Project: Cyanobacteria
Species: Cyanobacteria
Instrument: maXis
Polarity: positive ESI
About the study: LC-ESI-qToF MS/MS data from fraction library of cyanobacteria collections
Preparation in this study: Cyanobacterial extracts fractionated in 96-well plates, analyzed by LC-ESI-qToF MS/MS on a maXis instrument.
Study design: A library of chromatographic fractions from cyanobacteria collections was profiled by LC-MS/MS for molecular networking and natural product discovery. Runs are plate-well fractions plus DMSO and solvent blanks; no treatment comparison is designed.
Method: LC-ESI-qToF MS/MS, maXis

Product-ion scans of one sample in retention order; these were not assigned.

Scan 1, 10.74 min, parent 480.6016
20-50%: 97.1009	175.9530	185.0572	188.1066	216.9212	228.2601	242.2974	243.9479	256.3060	271.3271	277.9116	280.8982	297.1638	323.2302	367.8219	434.3915	440.6885	442.2930	445.4504	464.5132	476.9113	478.3985. 50-100%: 441.2916.

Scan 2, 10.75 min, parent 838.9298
5-20%: 158.9643	243.9420	278.2069	301.1731	329.3580	332.1443	333.2024	362.9243	363.9297	368.0127	372.1619	377.3580	436.9082	498.8964	498.9511	500.9798	566.8828	620.5368	634.7831	694.8320	702.8694	703.8770	704.6320	770.8832. 20-50%: 294.9358	430.9088	634.8682. 50-100%: 226.9508.

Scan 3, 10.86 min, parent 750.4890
0-5%: 695.3495. 5-20%: 226.9521	693.3521	713.3842. 20-50%: 712.3827. 50-100%: 709.3806	710.3832	711.3796.

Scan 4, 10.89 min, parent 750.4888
0-5%: 693.3467. 5-20%: 712.3829	713.3849. 20-50%: 711.3789. 50-100%: 709.3800	710.3835.

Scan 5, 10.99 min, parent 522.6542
20-50%: 226.9486	226.9756	234.1751	256.2983	259.0643	271.3194	299.9248	310.1270	316.1866	317.9332	318.8599	320.8650	344.3112	354.3630	370.1500	386.8561	411.7542	436.8922	441.3075	455.3145	485.2079	506.5986	519.3516	519.5783	520.8217. 50-100%: 184.8878	252.8823	520.5844.

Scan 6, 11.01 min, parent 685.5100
20-50%: 184.8894	291.2086	294.9248	311.2987	321.8686	329.2316	354.8345	360.1766	364.2473	381.0891	385.1784	439.1526	494.5562	498.9020	557.0804	566.8913	592.8099	598.8810	605.8886	616.4147	627.3903	627.4551	634.8932	682.7224	683.4263	683.5826. 50-100%: 226.9536	362.9240.

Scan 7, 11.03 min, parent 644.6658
20-50%: 122.0958	268.9465	283.2274	285.2939	331.1878	336.9303	362.2453	393.2215	430.9179	438.1694	442.8669	443.8646	447.9189	469.2774	578.8400	599.0518	607.3837	613.3611	613.8934	641.7504	642.4880	642.9447. 50-100%: 362.9240	507.1342	640.9548	641.4520	641.9481	642.4267.

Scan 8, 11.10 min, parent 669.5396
5-20%: 139.8631	146.1154	150.9383	160.1360	169.1370	265.9949	270.9830	379.9285	385.0846	388.2694	463.8747	500.8994	559.1297	598.4183	625.3883	640.4482	661.4352	661.9163	667.1171	667.9844. 20-50%: 158.9681	430.9151	498.8982	566.8896	667.4017	667.4845. 50-100%: 226.9502	362.9267.

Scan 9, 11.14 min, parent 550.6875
0-5%: 307.1094	548.3550. 5-20%: 441.2170	499.2877	508.5479	548.5864. 20-50%: 498.2841. 50-100%: 497.2794.

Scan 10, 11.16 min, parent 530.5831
5-20%: 217.1123	362.9263	419.2333	438.7202	463.1906	486.3528	488.8704	497.8404	498.9026. 20-50%: 158.9599	159.9728	161.0972	226.9908	252.8762	294.9358	342.8879	395.2291	430.9152	466.2402	501.4041	528.5516. 50-100%: 226.9521.

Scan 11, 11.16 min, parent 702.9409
5-20%: 158.1085	171.1020	175.1230	227.9542	231.9306	249.1408	252.8762	294.9420	309.1260	320.8672	345.1593	348.0868	498.9012	499.3361	499.9030	528.8080	530.5252	566.8854	669.9599	670.4736	670.9663	699.4960	701.4072. 20-50%: 158.9655	362.9285	669.4683. 50-100%: 226.9519	430.9128.

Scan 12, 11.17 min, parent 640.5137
50-100%: 106.9502	108.0911	200.9512	226.9524	229.9592	242.9302	275.1660	296.9347	301.1772	308.0599	312.3000	313.2924	318.8779	336.9416	337.0621	357.3661	364.9283	371.1602	400.9695	439.8962	447.8946	456.8321	472.8898	492.5463	509.1684	576.8466	637.3739	637.4166.

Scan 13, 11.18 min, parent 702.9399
5-20%: 226.8732	227.9557	259.1310	289.0996	294.9418	301.2144	317.1739	345.1648	346.1702	348.0941	361.1362	400.3870	401.2195	495.8446	498.9022	566.6591	566.8806	568.8969	669.9660	670.4772	673.4222	698.9947	699.5023. 20-50%: 158.9618	362.9248	669.4606. 50-100%: 226.9505	430.9116.

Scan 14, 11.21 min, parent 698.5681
5-20%: 175.0674	193.1586	288.1137	294.9358	297.7747	307.1102	311.3019	311.9233	315.1222	357.1360	362.9333	465.2045	498.8958	526.8185	563.5189	568.3611	606.8983	628.4128	634.8435	634.8934	669.4576	693.9252	694.4599	695.5772	696.6265. 50-100%: 226.9507	430.9141	566.8849.

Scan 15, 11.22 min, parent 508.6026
20-50%: 103.8981	189.1345	242.3042	254.2989	263.0670	271.3180	275.7869	284.2957	307.9937	336.1386	340.3468	352.8033	371.2077	373.1639	437.2546	440.1479	441.3056	463.4048	490.7464	498.8812	502.5053	506.0887	506.3777	506.4630. 50-100%: 256.2616	371.1634	469.3268	506.5725.

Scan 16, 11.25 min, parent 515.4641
0-5%: 80.0928	118.0084	173.1562	192.1645	211.1319	235.1309	235.1534	310.9123	345.1719	388.8505	425.4193	430.9238	511.8561. 5-20%: 194.1216	238.1143	242.9260	243.9371	379.9059	453.7847	471.4163	471.8199. 20-50%: 226.9527. 50-100%: 193.1197	237.1093.

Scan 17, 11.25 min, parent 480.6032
20-50%: 158.9651	171.0497	184.8899	204.9362	228.2663	231.9182	242.1429	242.2915	243.9388	249.1059	343.2265	411.1205	439.1657	439.5202	440.1586	441.2955	443.7475	464.5184	478.4512. 50-100%: 226.9545	254.2890	276.9376	344.1265.

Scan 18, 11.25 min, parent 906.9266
5-20%: 150.9556	158.9657	160.9657	227.9508	228.9538	271.9702	289.1348	294.9393	329.2428	366.2289	456.8503	469.3295	487.4147	498.9006	566.8918	567.8931	611.8398	634.8722	634.9191	716.3748	767.9865	770.0170	796.7469	838.8400. 20-50%: 430.9218	702.8682. 50-100%: 226.9515	362.9259.

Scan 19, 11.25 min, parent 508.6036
20-50%: 179.1133	197.1221	238.2666	254.3049	257.2675	278.9112	284.2936	306.9060	317.1708	355.3786	364.7264	371.1607	371.1918	372.0011	375.0004	422.1956	424.1234	441.2841	462.2955	490.5209	492.5545	494.4153	505.5522. 50-100%: 226.9480	256.2613	301.9128	469.3219	506.5634.

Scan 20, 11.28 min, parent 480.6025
50-100%: 177.0681	199.1098	226.9477	234.7744	240.2632	242.9291	243.9376	254.2533	256.2668	268.1404	268.3019	270.2689	277.1751	279.9779	284.8127	296.7688	337.1555	368.3860	411.1150	420.1362	438.4515	441.3055	442.3137	463.3083	478.5714.

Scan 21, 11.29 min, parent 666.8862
5-20%: 136.1139	151.1428	157.0950	205.2147	216.9178	227.9530	363.9694	373.2865	392.7707	460.9088	461.9303	483.6864	539.9083	540.5835	634.8685	664.4206. 20-50%: 283.2613	284.2589	363.9299	430.9120	431.9164	498.9005	633.9188	663.7438	664.9233. 50-100%: 158.9624	226.9507	362.9258.

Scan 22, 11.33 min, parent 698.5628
5-20%: 135.0531	152.8264	158.1055	227.9414	243.9416	249.2155	279.2299	302.1786	326.8711	335.1972	349.1009	353.2882	423.2341	431.9109	501.3448	525.5676	634.8707	635.5173	665.5405	669.0458	695.5016	695.9336	696.0104. 20-50%: 158.9618	311.2978	566.8871. 50-100%: 226.9514	430.9094.

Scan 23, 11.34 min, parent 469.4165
5-20%: 146.0673	188.1447	200.9488	226.9483	242.2818	265.9606	267.1677	267.9651	311.9336	329.1644	332.8045	336.9252	358.3437	365.7221	387.1685	413.3862	454.1047	465.6806	467.8079. 20-50%: 466.3185	466.8166	467.2967. 50-100%: 466.5324	467.5282.

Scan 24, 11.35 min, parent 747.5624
0-5%: 316.1895	694.3461	712.3873	744.7245. 5-20%: 158.9649	226.9499	687.4548	693.3418	695.3481	709.1971	744.8257	745.8390. 20-50%: 710.3820	711.3789. 50-100%: 709.3783.

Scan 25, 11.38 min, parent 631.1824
5-20%: 137.1004	145.0951	189.0192	218.1216	227.1193	227.9597	230.9253	235.1594	275.8624	294.9419	363.9325	406.2773	456.8994	493.1152	498.8988	499.8989	534.5556	567.1428	599.2905	624.7820	628.3964	628.6734	629.4708	629.6605. 20-50%: 158.9634. 50-100%: 226.9506	362.9255	430.9105.

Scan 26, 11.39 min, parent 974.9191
5-20%: 226.1998	227.9487	227.9718	270.9736	294.1160	294.9380	301.1676	494.5627	495.5753	529.3475	566.8859	597.0185	634.8632	702.8624	769.8571	770.8416	796.5337	804.8212	813.6339	830.8066	875.8417	906.8201	937.6216	972.7762. 20-50%: 362.9226	430.9094	838.8433. 50-100%: 226.9512.

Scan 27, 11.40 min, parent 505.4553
20-50%: 107.9690	225.0850	226.9486	238.2575	256.2677	256.2982	295.9547	368.6776	388.8466	406.2134	439.1492	448.3238	493.3056	502.3412	502.4193	502.4714	503.2937	503.4511	503.8123. 50-100%: 184.8878	270.3092	284.2928	320.8648	371.1615.

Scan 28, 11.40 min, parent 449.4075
20-50%: 158.9613	188.9893	381.2922	411.3707. 50-100%: 107.9648	190.9858	226.9533	381.2024	385.1751	406.3658	446.4636	447.2812	447.3595.

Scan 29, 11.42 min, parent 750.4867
0-5%: 307.9516	330.7504	362.9185	430.9160	430.9478	444.8594	613.1060	631.4352	653.3063	748.4742	748.8436. 5-20%: 158.9655	320.8636	693.3515	713.3871	746.6160	746.8448	747.5526	747.8423. 20-50%: 226.9534	711.3807	712.3842. 50-100%: 709.3792	710.3800.

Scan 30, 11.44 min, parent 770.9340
5-20%: 126.0612	227.2071	227.9622	252.1211	273.2128	331.6744	352.1800	363.9322	364.9288	373.6581	381.3355	413.0039	469.9216	473.0778	499.9081	500.9150	560.5117	567.9017	661.8835	702.8573	768.1267. 20-50%: 158.9634	362.9272	566.8942	634.8813. 50-100%: 226.9523	430.9138	498.9017.

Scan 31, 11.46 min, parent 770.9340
5-20%: 153.1450	227.9557	294.9396	362.9676	431.9153	432.9320	499.9043	500.9343	501.9858	527.8775	538.9291	558.8658	566.9777	635.8927	644.8684	702.8627	702.9536	703.8748	767.5002	768.6530	768.8129. 20-50%: 158.9642	362.9275	430.9155	498.9037	566.8945	634.8772. 50-100%: 226.9525.

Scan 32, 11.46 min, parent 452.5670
20-50%: 385.1841. 50-100%: 186.2188	189.0369	216.9246	226.9532	228.2674	254.3014	256.2647	261.0327	287.1270	352.8086	373.1555	387.2419	415.1266	449.3886.

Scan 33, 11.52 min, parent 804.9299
5-20%: 146.1158	187.8506	220.9285	243.9423	294.9358	362.9208	363.9301	385.0544	494.5531	505.8604	536.9980	552.9054	566.8906	634.8764	666.8107	668.8521	669.1691	686.9731	702.8720	730.7189	762.8076	801.5739	801.8782	802.9347	803.0280. 20-50%: 430.9124	498.8965. 50-100%: 226.9500.

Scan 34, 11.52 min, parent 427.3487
5-20%: 145.1002	149.0915	156.9497	158.9637	165.0914	173.0883	177.1351	206.1402	220.9462	271.2061	295.0916	334.2043	349.1873	357.1422	359.1512	385.1837	385.2341. 50-100%: 226.9509.

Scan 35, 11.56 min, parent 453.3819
5-20%: 219.8530	261.0118. 20-50%: 172.9102	184.9816	214.2426	226.2567	228.2651	232.1122	240.2086	242.2807	249.1216	256.2919	258.2770	346.3003	383.2133	385.1817	385.2363	387.6783	433.3932	451.2691	451.4636. 50-100%: 187.0347	188.9865.

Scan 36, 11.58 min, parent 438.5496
20-50%: 172.1131	186.2231	232.0819	242.9238	256.3015	284.2902	285.8287	301.1763	305.1818	310.0744	330.2473	352.3843	353.8912	369.1935	372.1587	378.9874. 50-100%: 371.1643	406.7309	420.4415	436.8796.

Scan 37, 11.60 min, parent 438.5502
5-20%: 185.8847	228.2313	252.8802	301.1782	302.1735	357.1341	370.9712	371.2702	384.3844	408.7536	436.3327. 20-50%: 155.1780	215.2232	235.0050	331.8271	372.1612	382.3509	395.0366	398.9892	400.6641	400.8712	406.2272	419.3284	421.4165	435.2570	436.3992	436.7027. 50-100%: 371.1637.

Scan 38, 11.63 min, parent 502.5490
20-50%: 158.9621	159.9657	184.8860	252.8738	294.8854	296.9442	297.2511	321.8586	411.2836	431.9228	439.1523	457.3950	465.2282	467.7680	468.5559	473.5046	486.8678	492.6596	497.3949	500.4481	500.5201. 50-100%: 226.9492	227.9557	228.9521	320.8709	362.9275	363.9335	499.3681.

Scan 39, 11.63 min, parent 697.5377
5-20%: 158.9638	164.0838	180.1727	197.1397	224.1555	226.9511	256.9814	294.9391	307.2198	320.8610	341.1705	358.9524	362.9245	367.2228	452.3706	495.5506	498.9088	578.4299	637.9285	640.4476	664.4257	694.6154	695.5648. 20-50%: 430.9100	577.4236	638.4468	639.4542. 50-100%: 637.4445.

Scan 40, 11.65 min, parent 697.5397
0-5%: 367.2240	566.8881. 5-20%: 158.9641	226.9522	430.9143	577.4228	578.4263	639.4439. 20-50%: 638.4460. 50-100%: 637.4436.

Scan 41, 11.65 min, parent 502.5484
20-50%: 75.1106	138.1092	156.9875	165.0919	184.8891	204.2567	216.9691	252.8705	287.8347	294.2705	294.9330	296.9319	302.2458	320.8572	376.0235	393.8981	433.2083	437.1473	437.2305	439.3257	456.8374	499.2867	500.3543	500.5248. 50-100%: 226.9493	227.9630	388.8460.

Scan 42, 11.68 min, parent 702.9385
0-5%: 69.9616	147.1138	346.2058	411.9137	499.9075	579.4255	698.9935	700.4958. 5-20%: 211.2342	314.3122	371.1631	431.9149	466.5256	498.9005	566.8894	634.8856	638.4549	639.4543	667.4197	669.9428	699.4846	699.6962	699.9961	700.6544. 20-50%: 158.9637	362.9250. 50-100%: 226.9513	430.9141.

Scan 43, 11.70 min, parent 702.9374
5-20%: 66.0212	227.9525	255.0752	332.2523	363.2373	404.9100	431.9127	431.9478	443.3443	499.8986	566.8846	638.4411	640.3550	650.1296	669.4754	696.0709	698.8085	698.9838	699.4893	700.0016	700.4900	701.0352	701.3951. 20-50%: 158.9638	362.9259	498.9036. 50-100%: 226.9514	430.9151.

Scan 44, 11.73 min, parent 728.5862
20-50%: 200.9581	232.9180	294.9377	299.1247	320.8550	343.2145	362.9231	369.2308	388.8496	414.3940	430.9189	432.3989	467.2578	592.8128	596.9014	605.4534	612.7308	657.4203	660.8032	663.3771	664.4631	665.4613	687.4426	725.0259	725.4924. 50-100%: 226.9509	685.4326	686.4370.

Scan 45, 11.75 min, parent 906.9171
5-20%: 158.9641	227.9586	228.9530	294.9368	321.2354	343.2207	362.9784	404.4286	410.2957	431.9163	432.9230	537.2365	566.6340	566.8898	569.0521	581.4260	634.8774	702.8679	703.8755	744.8484	770.8550	771.8453	820.5419	902.9981. 20-50%: 362.9253	430.9132	498.9039. 50-100%: 226.9517.

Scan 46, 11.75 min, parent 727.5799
5-20%: 214.1503	252.8676	321.8633	446.8902	447.8918	466.5190	472.9334	476.9356	524.8229	558.8546	605.0941	626.5620	661.4545. 20-50%: 301.1851	362.9254	430.9060	555.5256	610.8685	644.8826	664.4641	665.5752	686.4346	723.4756	724.4855	725.7546. 50-100%: 226.9516	320.8579	685.4270.

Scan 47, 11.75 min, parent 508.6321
5-20%: 440.1634. 20-50%: 158.9651	175.9513	213.8098	218.9168	249.1447	254.2825	282.2720	284.2956	339.8818	371.1554	372.1755	439.1541	441.3010	447.7655	474.2887	484.3468	505.3385	505.5089. 50-100%: 226.9482	256.2635	506.5623.

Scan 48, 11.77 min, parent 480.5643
5-20%: 236.9673	285.2914	292.1891	442.3174	460.3105. 20-50%: 107.9653	123.1166	130.1237	156.9852	158.9608	173.1204	254.2839	258.2686	284.2896	296.0929	297.7935	298.3093	312.3257	326.3352	326.8695	372.1564	407.3630	413.2230	413.9028	424.4575	477.2878. 50-100%: 228.2331	256.2650.

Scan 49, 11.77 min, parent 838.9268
0-5%: 129.9853	168.0530	247.1952	265.9641	431.9272	453.4973	462.2892. 5-20%: 90.9762	158.9642	194.9751	292.1891	294.9336	393.2259	440.1608	494.5611	498.9025	500.8892	500.9325	520.7831	634.8754	770.8625	835.5773	836.5611. 20-50%: 362.9259	430.9123	566.8881	702.8612. 50-100%: 226.9514.

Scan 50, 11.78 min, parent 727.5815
20-50%: 115.1133	158.9690	226.9535	243.1792	252.8708	271.9814	301.1852	305.7535	306.9380	317.8992	357.1567	385.1939	430.9169	456.8210	489.3694	524.8367	590.8290	592.9008	593.8071	608.8885	653.3993	660.8025	698.4281	712.2463	725.7633	726.0176. 50-100%: 685.4353	686.4376.

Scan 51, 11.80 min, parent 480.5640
20-50%: 116.1060	175.9540	229.2409	243.2972	247.0075	257.2641	284.2944	293.1967	298.3088	312.9977	343.1287	413.2650	438.8593	440.1566	441.3387	454.4850	461.3784	465.5118	477.5052	478.4970	478.7277. 50-100%: 228.2318	256.2605.
